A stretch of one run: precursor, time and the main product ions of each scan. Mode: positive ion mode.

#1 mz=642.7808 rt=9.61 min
99.0853 = 30%; 115.0801 = 35%; 117.0954 = 95%; 133.0900 = 40%; 157.1269 = 47%; 175.1367 = 61%; 233.1794 = 34%; 313.2014 = 24%; 319.1762 = 25%; 331.2138 = 32%; 371.2411 = 31%; 377.2175 = 47%; 389.2524 = 67%; 403.2520 = 32%; 409.2718 = 24%; 432.2733 = 27%; 433.2807 = 29%; 435.2597 = 38%; 447.2959 = 100%; 448.2993 = 31%; 461.2921 = 36%; 490.3141 = 25%; 493.2989 = 38%; 505.3356 = 62%; 551.3425 = 34%; 563.3772 = 72%; 609.3840 = 51%; 621.4175 = 52%; 639.4202 = 55%; 639.7607 = 52%; 640.0978 = 28%; 640.4180 = 35%

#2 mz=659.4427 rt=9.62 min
99.0840 = 4%; 115.0798 = 4%; 117.0953 = 11%; 133.0890 = 5%; 157.1269 = 5%; 175.1374 = 8%; 233.1785 = 4%; 305.1601 = 6%; 313.2022 = 6%; 363.2014 = 6%; 367.2224 = 5%; 371.2422 = 6%; 380.2489 = 5%; 389.2530 = 12%; 396.2456 = 6%; 409.2704 = 4%; 421.2411 = 4%; 425.2628 = 7%; 438.2933 = 4%; 447.2951 = 15%; 448.2987 = 5%; 454.2841 = 4%; 479.2854 = 4%; 483.3062 = 5%; 505.3336 = 12%; 512.3296 = 6%; 541.3516 = 4%; 563.3759 = 11%; 564.3795 = 4%; 595.3702 = 6%; 621.4163 = 9%; 653.4128 = 6%; 659.4427 = 100%

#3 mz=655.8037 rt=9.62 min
99.0848 = 8%; 115.0798 = 13%; 117.0954 = 29%; 133.0900 = 13%; 157.1260 = 9%; 173.1011 = 8%; 175.1367 = 19%; 177.1166 = 13%; 186.1272 = 9%; 233.1780 = 13%; 305.1611 = 10%; 313.2007 = 12%; 331.2136 = 10%; 363.2010 = 14%; 389.2548 = 26%; 396.2423 = 8%; 409.2724 = 8%; 421.2472 = 9%; 425.2645 = 9%; 438.2927 = 9%; 447.2943 = 33%; 448.2955 = 9%; 454.2866 = 13%; 483.3071 = 11%; 505.3354 = 25%; 506.3373 = 9%; 512.3260 = 9%; 537.3230 = 9%; 563.3772 = 19%; 595.3654 = 11%; 621.4210 = 21%; 629.7545 = 8%; 630.0931 = 10%; 653.4279 = 100%; 653.7644 = 93%; 654.0996 = 62%

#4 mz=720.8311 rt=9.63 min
87.0487 = 45%; 89.0656 = 30%; 99.0848 = 63%; 115.0795 = 41%; 117.0953 = 90%; 133.0898 = 56%; 157.1262 = 35%; 175.1369 = 70%; 177.1182 = 41%; 233.1774 = 36%; 389.2520 = 29%; 405.2490 = 23%; 419.2646 = 27%; 447.2915 = 29%; 461.2950 = 23%; 463.2899 = 22%; 468.2976 = 22%; 477.3029 = 23%; 505.3342 = 29%; 535.3422 = 22%; 563.3712 = 33%; 593.3901 = 23%; 609.3909 = 22%; 621.4109 = 23%; 651.4288 = 24%; 667.4269 = 22%; 695.4542 = 25%; 697.4359 = 24%; 717.1375 = 35%; 717.4753 = 94%; 717.8107 = 100%; 718.1423 = 80%; 718.4787 = 40%

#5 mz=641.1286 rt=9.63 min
115.0801 = 32%; 117.0955 = 91%; 133.0908 = 29%; 151.0896 = 24%; 157.1258 = 33%; 175.1373 = 61%; 233.1805 = 29%; 319.1761 = 35%; 331.2111 = 35%; 371.2431 = 36%; 374.2301 = 21%; 377.2159 = 33%; 380.2514 = 25%; 389.2537 = 66%; 403.2519 = 28%; 409.2712 = 23%; 432.2737 = 29%; 433.2784 = 22%; 435.2593 = 35%; 447.2949 = 82%; 448.2987 = 26%; 461.2921 = 27%; 490.3130 = 38%; 493.2997 = 23%; 505.3356 = 66%; 519.3359 = 24%; 548.3536 = 21%; 551.3421 = 29%; 563.3781 = 48%; 609.3805 = 39%; 621.4166 = 49%; 638.7545 = 87%; 638.9155 = 30%; 639.0867 = 100%; 639.1664 = 35%; 639.4224 = 100%

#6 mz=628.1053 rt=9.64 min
89.0646 = 28%; 99.0846 = 31%; 115.0792 = 28%; 117.0954 = 92%; 133.0906 = 41%; 157.1267 = 42%; 175.1372 = 76%; 186.1279 = 30%; 233.1797 = 32%; 313.2050 = 43%; 333.1910 = 27%; 381.2373 = 30%; 389.2528 = 82%; 391.2354 = 42%; 405.2461 = 29%; 409.2656 = 29%; 410.2611 = 36%; 438.2902 = 29%; 439.2797 = 28%; 447.2958 = 100%; 448.3000 = 29%; 449.2762 = 48%; 468.3047 = 29%; 497.3257 = 29%; 505.3364 = 81%; 506.3394 = 32%; 507.3165 = 32%; 563.3769 = 80%; 565.3607 = 34%; 621.4201 = 64%; 623.3994 = 49%; 624.7485 = 47%; 625.0850 = 51%; 625.4202 = 32%

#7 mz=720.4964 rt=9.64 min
87.0493 = 26%; 89.0640 = 20%; 99.0849 = 37%; 115.0809 = 31%; 117.0952 = 83%; 133.0906 = 55%; 144.0826 = 20%; 157.1265 = 37%; 166.0938 = 20%; 175.1377 = 74%; 177.1170 = 38%; 233.1779 = 37%; 371.2383 = 24%; 389.2519 = 30%; 433.2717 = 23%; 437.2407 = 18%; 447.2952 = 36%; 463.2915 = 21%; 491.3119 = 20%; 505.3353 = 44%; 549.3543 = 31%; 563.3766 = 42%; 607.3972 = 26%; 621.4177 = 29%; 665.4380 = 19%; 679.4635 = 23%; 695.4492 = 18%; 716.8032 = 40%; 717.1372 = 74%; 717.4741 = 100%; 717.8093 = 85%; 718.1457 = 44%; 718.4777 = 35%

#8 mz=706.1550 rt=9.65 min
87.0491 = 23%; 89.0645 = 22%; 99.0850 = 34%; 115.0794 = 30%; 117.0959 = 75%; 133.0900 = 45%; 157.1262 = 42%; 175.1373 = 61%; 177.1165 = 27%; 233.1782 = 29%; 363.2030 = 18%; 389.2518 = 20%; 391.2335 = 20%; 419.2642 = 24%; 446.2861 = 18%; 447.2909 = 23%; 461.2939 = 21%; 463.2866 = 22%; 477.3077 = 24%; 505.3361 = 22%; 521.3317 = 20%; 535.3473 = 19%; 563.3739 = 23%; 579.3724 = 19%; 609.3812 = 19%; 623.4006 = 19%; 637.4155 = 28%; 653.4111 = 20%; 667.4268 = 18%; 681.4346 = 19%; 695.4559 = 20%; 702.4630 = 20%; 702.8017 = 79%; 703.1371 = 100%; 703.4696 = 66%; 703.8038 = 33%

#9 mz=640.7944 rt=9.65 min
99.0857 = 11%; 115.0806 = 10%; 117.0955 = 26%; 133.0904 = 10%; 151.0889 = 11%; 157.1258 = 13%; 175.1372 = 21%; 233.1797 = 12%; 313.2025 = 10%; 319.1765 = 9%; 371.2434 = 9%; 374.2294 = 10%; 377.2173 = 14%; 389.2539 = 32%; 403.2529 = 11%; 409.2717 = 9%; 432.2724 = 11%; 435.2601 = 12%; 447.2951 = 34%; 448.2974 = 10%; 461.2929 = 11%; 493.2986 = 11%; 505.3339 = 28%; 519.3350 = 12%; 551.3414 = 12%; 563.3775 = 24%; 609.3845 = 13%; 615.0792 = 10%; 621.4196 = 28%; 637.4330 = 10%; 637.6855 = 11%; 638.7543 = 91%; 638.9146 = 11%; 639.0901 = 100%; 639.1639 = 13%

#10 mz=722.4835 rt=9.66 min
87.0488 = 3%; 89.0648 = 2%; 99.0854 = 4%; 115.0801 = 3%; 117.0951 = 8%; 133.0901 = 5%; 144.0822 = 2%; 157.1269 = 4%; 166.0948 = 2%; 175.1370 = 7%; 177.1172 = 4%; 186.1300 = 2%; 233.1783 = 3%; 313.2014 = 3%; 389.2511 = 3%; 432.2728 = 2%; 433.2719 = 4%; 437.2360 = 3%; 447.2930 = 7%; 462.2843 = 2%; 491.3121 = 3%; 505.3356 = 6%; 520.3220 = 3%; 549.3526 = 4%; 563.3759 = 4%; 578.3658 = 2%; 607.3951 = 4%; 611.3645 = 2%; 621.4197 = 5%; 637.4099 = 2%; 665.4428 = 3%; 669.4094 = 3%; 679.4604 = 4%; 722.4825 = 100%

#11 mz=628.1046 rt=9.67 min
99.0854 = 31%; 115.0799 = 34%; 117.0953 = 92%; 133.0911 = 28%; 157.1275 = 28%; 175.1361 = 53%; 177.1168 = 29%; 233.1800 = 39%; 313.2020 = 32%; 331.2133 = 34%; 333.1913 = 33%; 380.2497 = 31%; 381.2402 = 24%; 389.2539 = 83%; 391.2349 = 42%; 410.2573 = 35%; 439.2821 = 33%; 447.2944 = 100%; 448.2971 = 26%; 449.2762 = 46%; 468.3045 = 30%; 505.3358 = 88%; 506.3395 = 25%; 507.3163 = 37%; 563.3792 = 73%; 565.3567 = 44%; 621.4186 = 60%; 622.4276 = 24%; 623.3986 = 58%; 624.4092 = 29%; 624.7496 = 48%; 625.0851 = 52%; 626.4235 = 25%

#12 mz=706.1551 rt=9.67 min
87.0485 = 25%; 89.0642 = 27%; 99.0848 = 43%; 115.0807 = 33%; 117.0956 = 100%; 133.0902 = 62%; 144.0807 = 22%; 157.1270 = 39%; 175.1370 = 72%; 177.1165 = 26%; 233.1771 = 37%; 389.2522 = 42%; 419.2632 = 20%; 433.2787 = 24%; 447.2890 = 42%; 469.2887 = 26%; 477.3058 = 23%; 491.3195 = 21%; 505.3336 = 46%; 527.3347 = 23%; 563.3808 = 36%; 607.4020 = 19%; 621.4193 = 35%; 651.4304 = 24%; 665.4473 = 19%; 679.4617 = 29%; 683.4250 = 20%; 697.4337 = 19%; 702.4611 = 31%; 702.8008 = 88%; 703.1363 = 92%; 703.4667 = 47%; 703.8068 = 33%

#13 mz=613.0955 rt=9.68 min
99.0845 = 28%; 117.0960 = 60%; 133.0902 = 29%; 157.1264 = 20%; 175.1369 = 45%; 233.1792 = 27%; 313.2026 = 30%; 331.2110 = 27%; 388.2475 = 22%; 389.2573 = 60%; 390.2540 = 23%; 405.2471 = 38%; 446.2866 = 35%; 446.7874 = 22%; 447.2943 = 100%; 448.2973 = 22%; 463.2897 = 37%; 475.3094 = 31%; 504.3310 = 19%; 505.3338 = 66%; 506.3387 = 21%; 521.3340 = 29%; 563.3758 = 47%; 579.3731 = 34%; 610.0753 = 44%; 610.4103 = 54%; 610.7477 = 20%; 611.3989 = 25%

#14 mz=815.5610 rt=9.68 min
99.0849 = 2%; 115.0795 = 1%; 117.0953 = 5%; 157.1082 = 3%; 157.1259 = 3%; 175.1367 = 5%; 186.1286 = 4%; 215.1493 = 2%; 233.1783 = 3%; 244.1699 = 1%; 273.1905 = 1%; 313.2018 = 2%; 331.2124 = 2%; 371.2430 = 1%; 389.2541 = 7%; 390.2588 = 1%; 445.2798 = 1%; 447.2946 = 8%; 448.2983 = 2%; 505.3358 = 8%; 506.3409 = 2%; 563.3793 = 7%; 564.3829 = 2%; 621.4199 = 7%; 622.4232 = 2%; 679.4601 = 6%; 680.4636 = 2%; 737.5019 = 5%; 738.5062 = 2%; 795.5436 = 4%; 796.5496 = 1%; 812.8948 = 6%; 813.2278 = 9%; 813.5627 = 7%; 813.8962 = 3%; 815.5626 = 100%

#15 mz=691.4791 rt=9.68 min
89.0643 = 20%; 99.0844 = 24%; 115.0800 = 23%; 117.0952 = 57%; 133.0904 = 29%; 157.1267 = 33%; 175.1373 = 52%; 177.1172 = 16%; 233.1783 = 23%; 389.2527 = 24%; 391.2347 = 17%; 419.2628 = 22%; 439.2804 = 15%; 447.2914 = 36%; 463.2916 = 17%; 468.2995 = 16%; 477.3066 = 19%; 505.3339 = 24%; 507.3164 = 16%; 535.3453 = 18%; 563.3777 = 16%; 593.3861 = 16%; 621.4166 = 17%; 623.3978 = 16%; 637.4138 = 16%; 651.4283 = 16%; 667.4236 = 16%; 679.4625 = 17%; 688.1238 = 78%; 688.4573 = 100%; 688.7923 = 57%; 689.1287 = 32%; 689.4594 = 16%

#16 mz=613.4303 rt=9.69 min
115.0804 = 21%; 117.0956 = 64%; 133.0905 = 27%; 157.1269 = 20%; 175.1372 = 40%; 313.2024 = 25%; 331.2114 = 27%; 347.2067 = 23%; 371.2442 = 27%; 388.2473 = 24%; 389.2529 = 73%; 405.2480 = 38%; 409.2693 = 20%; 417.2644 = 20%; 438.2903 = 22%; 446.2859 = 29%; 447.2955 = 100%; 448.2982 = 22%; 463.2888 = 42%; 475.3113 = 21%; 503.3211 = 23%; 505.3372 = 74%; 506.3390 = 19%; 521.3289 = 34%; 533.3516 = 27%; 563.3770 = 58%; 579.3697 = 33%; 610.0767 = 32%; 610.4084 = 22%

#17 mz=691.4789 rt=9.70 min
87.0487 = 32%; 99.0846 = 44%; 115.0797 = 32%; 117.0951 = 93%; 133.0902 = 47%; 157.1265 = 39%; 175.1368 = 48%; 177.1168 = 29%; 233.1779 = 34%; 313.2015 = 19%; 349.1855 = 21%; 389.2494 = 36%; 419.2646 = 20%; 432.2674 = 19%; 433.2763 = 28%; 447.2939 = 55%; 463.2881 = 23%; 477.3034 = 21%; 505.3305 = 51%; 563.3733 = 34%; 593.3817 = 20%; 607.4017 = 21%; 621.4186 = 33%; 665.4455 = 27%; 679.4573 = 38%; 681.4407 = 21%; 688.1213 = 83%; 688.4604 = 100%; 688.7903 = 48%; 689.1268 = 26%; 689.4623 = 22%

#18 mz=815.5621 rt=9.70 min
99.0854 = 2%; 115.0798 = 1%; 117.0953 = 5%; 157.1080 = 3%; 157.1262 = 3%; 175.1369 = 5%; 186.1281 = 4%; 215.1490 = 2%; 233.1783 = 3%; 244.1700 = 1%; 313.2021 = 2%; 331.2117 = 2%; 371.2433 = 1%; 389.2535 = 6%; 390.2564 = 1%; 447.2945 = 8%; 448.2993 = 2%; 503.3196 = 1%; 505.3358 = 8%; 506.3390 = 2%; 561.3630 = 1%; 563.3781 = 8%; 564.3817 = 2%; 621.4185 = 7%; 622.4221 = 2%; 679.4623 = 6%; 680.4657 = 2%; 737.5037 = 5%; 738.5062 = 2%; 795.5438 = 3%; 796.5470 = 2%; 812.8915 = 5%; 813.2266 = 7%; 813.5654 = 6%; 813.8952 = 3%; 815.5629 = 100%

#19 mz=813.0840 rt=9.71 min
87.0488 = 19%; 99.0847 = 35%; 115.0802 = 34%; 117.0952 = 98%; 157.1083 = 43%; 157.1265 = 50%; 175.1375 = 97%; 186.1281 = 51%; 215.1497 = 27%; 233.1788 = 55%; 244.1692 = 21%; 273.1909 = 17%; 291.2204 = 21%; 313.2008 = 32%; 331.2117 = 30%; 389.2536 = 87%; 390.2578 = 16%; 447.2956 = 100%; 448.2980 = 27%; 503.3201 = 17%; 505.3374 = 96%; 506.3385 = 26%; 561.3617 = 16%; 563.3780 = 99%; 564.3808 = 29%; 621.4200 = 94%; 622.4224 = 35%; 679.4612 = 90%; 680.4653 = 30%; 737.5023 = 69%; 738.5069 = 30%; 795.5443 = 49%; 796.5466 = 26%; 809.5346 = 15%; 809.8563 = 22%; 810.1989 = 15%

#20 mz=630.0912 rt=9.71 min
117.0959 = 8%; 133.0908 = 4%; 175.1375 = 8%; 177.1166 = 5%; 186.1285 = 5%; 233.1774 = 4%; 313.2017 = 5%; 331.2108 = 6%; 333.1910 = 4%; 371.2455 = 5%; 380.2503 = 5%; 381.2395 = 5%; 389.2535 = 15%; 391.2307 = 6%; 409.2684 = 5%; 410.2626 = 7%; 438.2906 = 4%; 439.2818 = 7%; 447.2958 = 16%; 448.2968 = 4%; 449.2734 = 6%; 468.3010 = 7%; 468.8050 = 4%; 497.3219 = 6%; 505.3383 = 11%; 507.3185 = 5%; 526.3459 = 4%; 563.3785 = 11%; 564.3831 = 4%; 565.3530 = 5%; 621.4182 = 9%; 623.3955 = 8%; 627.9107 = 5%; 628.1594 = 7%; 628.4135 = 6%; 630.0914 = 100%

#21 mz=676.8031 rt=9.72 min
87.0492 = 26%; 99.0852 = 32%; 115.0800 = 38%; 117.0955 = 100%; 133.0907 = 50%; 157.1273 = 44%; 175.1373 = 69%; 233.1797 = 35%; 389.2547 = 44%; 419.2637 = 30%; 433.2776 = 26%; 447.2932 = 46%; 468.3041 = 23%; 477.3054 = 25%; 505.3351 = 45%; 507.3164 = 23%; 549.3634 = 25%; 563.3768 = 39%; 579.3719 = 25%; 593.3860 = 25%; 595.3707 = 24%; 621.4158 = 34%; 623.4016 = 29%; 651.4305 = 28%; 653.4111 = 28%; 673.4486 = 92%; 673.7096 = 24%; 673.7833 = 98%; 673.9550 = 63%; 674.1190 = 69%; 674.2057 = 85%; 674.4537 = 100%; 674.7076 = 39%

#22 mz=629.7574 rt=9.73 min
99.0864 = 2%; 117.0959 = 6%; 133.0897 = 2%; 157.1279 = 2%; 175.1374 = 5%; 177.1168 = 3%; 233.1798 = 3%; 313.2003 = 3%; 331.2124 = 3%; 333.1914 = 3%; 371.2423 = 3%; 380.2490 = 3%; 381.2397 = 4%; 389.2533 = 9%; 391.2321 = 4%; 410.2606 = 4%; 439.2798 = 4%; 439.7806 = 3%; 447.2931 = 9%; 448.2991 = 3%; 449.2741 = 4%; 468.3028 = 4%; 497.3211 = 3%; 505.3345 = 8%; 506.3422 = 3%; 507.3165 = 3%; 563.3820 = 5%; 565.3593 = 4%; 621.4190 = 7%; 623.3984 = 5%; 626.6806 = 3%; 626.9215 = 3%; 627.9113 = 3%; 628.1592 = 3%; 629.7577 = 100%

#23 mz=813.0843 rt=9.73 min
99.0844 = 23%; 115.0796 = 36%; 117.0955 = 100%; 157.1081 = 27%; 157.1266 = 53%; 175.1372 = 84%; 186.1286 = 54%; 215.1502 = 26%; 233.1787 = 49%; 244.1702 = 18%; 291.2212 = 16%; 313.2014 = 25%; 331.2139 = 28%; 371.2433 = 15%; 389.2535 = 84%; 390.2564 = 18%; 447.2951 = 97%; 448.3008 = 29%; 503.3203 = 14%; 505.3373 = 84%; 506.3395 = 24%; 561.3618 = 14%; 563.3777 = 82%; 564.3796 = 31%; 621.4207 = 86%; 622.4227 = 27%; 679.4612 = 84%; 680.4648 = 32%; 737.5043 = 57%; 738.5087 = 23%; 756.5038 = 19%; 756.8413 = 15%; 795.5457 = 56%; 796.5468 = 19%; 809.8564 = 20%; 810.1945 = 15%

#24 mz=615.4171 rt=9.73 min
117.0950 = 8%; 133.0907 = 4%; 175.1369 = 7%; 186.1276 = 4%; 313.2031 = 4%; 331.2114 = 6%; 347.2068 = 4%; 351.2257 = 4%; 371.2462 = 5%; 380.2472 = 4%; 388.2454 = 5%; 389.2531 = 13%; 405.2484 = 6%; 409.2713 = 4%; 417.2699 = 5%; 438.2938 = 4%; 446.2866 = 7%; 447.2935 = 16%; 448.2995 = 4%; 463.2909 = 6%; 475.3081 = 5%; 504.3304 = 4%; 505.3372 = 13%; 506.3409 = 3%; 521.3273 = 4%; 533.3511 = 4%; 563.3787 = 8%; 579.3712 = 6%; 615.4156 = 100%

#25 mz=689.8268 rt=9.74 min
87.0488 = 13%; 89.0643 = 16%; 99.0846 = 16%; 115.0797 = 13%; 117.0953 = 48%; 133.0903 = 18%; 144.0821 = 13%; 157.1267 = 19%; 175.1367 = 40%; 177.1174 = 14%; 233.1772 = 20%; 313.2015 = 17%; 331.2114 = 15%; 349.1860 = 22%; 360.2167 = 13%; 389.2499 = 39%; 407.2289 = 17%; 409.2696 = 14%; 418.2590 = 19%; 447.2917 = 47%; 465.2677 = 18%; 476.2989 = 16%; 505.3323 = 52%; 523.3083 = 17%; 534.3415 = 15%; 563.3758 = 49%; 581.3524 = 15%; 592.3826 = 14%; 621.4187 = 38%; 639.3939 = 20%; 663.7783 = 14%; 664.1148 = 16%; 679.4602 = 29%; 687.4525 = 76%; 687.7888 = 100%; 688.1215 = 77%

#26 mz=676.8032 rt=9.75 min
89.0640 = 33%; 99.0852 = 32%; 115.0799 = 40%; 117.0956 = 100%; 133.0904 = 48%; 157.1258 = 36%; 175.1370 = 88%; 177.1165 = 35%; 233.1792 = 30%; 305.1614 = 30%; 331.2141 = 33%; 363.2033 = 35%; 375.2364 = 29%; 389.2545 = 77%; 421.2422 = 39%; 425.2687 = 29%; 433.2792 = 30%; 447.2949 = 96%; 454.2882 = 41%; 483.3083 = 31%; 505.3376 = 67%; 537.3262 = 28%; 549.3575 = 29%; 563.3788 = 76%; 595.3680 = 31%; 621.4197 = 70%; 653.4118 = 43%; 665.4488 = 28%; 673.1110 = 31%; 673.4483 = 70%; 673.7821 = 81%; 673.9606 = 57%; 674.1152 = 40%; 674.2045 = 77%; 674.4551 = 98%; 674.7117 = 30%

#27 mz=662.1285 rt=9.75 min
87.0493 = 19%; 89.0648 = 18%; 99.0864 = 20%; 115.0795 = 16%; 117.0953 = 54%; 133.0900 = 26%; 157.1266 = 26%; 175.1369 = 34%; 233.1778 = 27%; 313.2029 = 16%; 375.2393 = 16%; 389.2543 = 34%; 433.2779 = 16%; 447.2938 = 42%; 477.3047 = 19%; 505.3362 = 29%; 535.3478 = 18%; 563.3770 = 24%; 593.3905 = 16%; 609.3830 = 21%; 621.4188 = 26%; 637.4149 = 17%; 651.4300 = 21%; 658.7747 = 65%; 659.1083 = 100%; 659.4452 = 43%; 659.7767 = 25%

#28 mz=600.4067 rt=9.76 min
99.0853 = 2%; 117.0958 = 5%; 157.1265 = 2%; 175.1357 = 3%; 186.1286 = 2%; 313.2007 = 3%; 331.2119 = 3%; 342.2238 = 2%; 361.2229 = 3%; 366.2362 = 2%; 371.2433 = 3%; 389.2540 = 7%; 395.2531 = 2%; 409.2730 = 2%; 419.2656 = 4%; 424.2738 = 3%; 424.7747 = 2%; 433.2788 = 2%; 438.2874 = 2%; 447.2939 = 7%; 448.2996 = 3%; 453.2974 = 3%; 453.7987 = 2%; 477.3039 = 3%; 482.3182 = 4%; 505.3385 = 6%; 535.3461 = 3%; 540.3627 = 2%; 563.3778 = 5%; 564.3828 = 2%; 593.3900 = 3%; 600.4069 = 100%

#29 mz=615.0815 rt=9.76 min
117.0957 = 4%; 133.0904 = 2%; 157.1270 = 2%; 175.1368 = 4%; 313.2029 = 3%; 331.2106 = 3%; 347.2067 = 3%; 371.2399 = 3%; 380.2501 = 3%; 388.2423 = 3%; 389.2538 = 8%; 405.2497 = 3%; 417.2657 = 4%; 429.2859 = 2%; 446.2885 = 4%; 447.2962 = 10%; 448.2990 = 2%; 463.2922 = 3%; 475.3084 = 3%; 503.3208 = 3%; 504.3308 = 3%; 505.3350 = 5%; 506.3426 = 2%; 521.3306 = 4%; 563.3828 = 4%; 579.3752 = 3%; 615.0823 = 100%

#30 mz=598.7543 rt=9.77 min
115.0790 = 23%; 117.0955 = 66%; 157.1275 = 30%; 175.1367 = 47%; 233.1802 = 22%; 313.2009 = 39%; 331.2146 = 43%; 361.2227 = 30%; 371.2458 = 27%; 380.2500 = 29%; 389.2549 = 97%; 390.2572 = 24%; 395.2559 = 55%; 409.2706 = 26%; 419.2635 = 55%; 424.2769 = 47%; 424.7786 = 24%; 438.2891 = 24%; 447.2956 = 100%; 448.3007 = 23%; 453.2943 = 29%; 477.3081 = 55%; 482.3158 = 40%; 482.8209 = 25%; 505.3372 = 85%; 506.3396 = 31%; 535.3484 = 48%; 563.3774 = 69%; 593.3887 = 55%; 594.3917 = 23%; 595.3928 = 40%

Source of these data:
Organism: Mus musculus
MS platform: impact
Method: LC-MS C18 positive ESI, maXis Impact
Health: Chagas disease (infected)
Time: day 24 post-infection
Extract: 50% methanol
Latitude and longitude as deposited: 32.84 N, 117.26 W
Infection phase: post
Material: feces
Treatment: Trypanosoma cruzi infection (CL+Luc)
Repository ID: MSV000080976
